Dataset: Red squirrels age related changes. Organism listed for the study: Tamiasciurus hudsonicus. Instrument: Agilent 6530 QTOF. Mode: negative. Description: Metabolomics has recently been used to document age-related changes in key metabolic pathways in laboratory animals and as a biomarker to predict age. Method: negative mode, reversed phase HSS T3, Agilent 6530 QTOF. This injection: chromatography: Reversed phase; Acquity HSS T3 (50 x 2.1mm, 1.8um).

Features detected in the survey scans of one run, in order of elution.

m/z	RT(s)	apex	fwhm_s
660.388	1403	2.2e3	5
118.925	1403	2.2e3	4
605.472	1403	2.2e3	3
680.392	1403	2.2e3	3
554.469	1403	1.9e3	3
391.289	1403	1.8e3	6
428.189	1403	1.8e3	4
607.472	1403	1.8e3	4
535.427	1403	1.6e3	3
645.346	1403	1.6e3	6
121.904	1403	1.6e3	19
279.232	1403	1.6e3	12
639.430	1403	1.5e3	5
657.393	1403	1.5e3	7
159.947	1403	1.5e3	6
173.930	1404	6.2e3	5
493.389	1404	6.2e3	4
688.404	1404	4.0e3	4
539.416	1404	3.4e3	5
911.551	1404	3.3e3	13
707.482	1404	2.8e3	4
714.505	1404	2.6e3	3
785.510	1404	2.5e3	4
481.329	1404	2.4e3	17
566.444	1404	2.1e3	5
165.895	1404	2.0e3	7
642.356	1404	1.7e3	4
119.908	1404	4.5e3	19
620.335	1404	2.2e3	4
621.340	1404	1.5e3	7
433.334	1405	3.7e3	3
878.583	1405	4.1e3	4
836.540	1405	2.1e3	11
868.570	1406	1.1e4	9
912.560	1406	4.1e3	10
980.543	1406	1.6e3	10
335.295	1406	2.3e3	3
827.560	1406	1.4e3	5
762.508	1407	5.1e3	5
826.559	1407	2.8e3	13
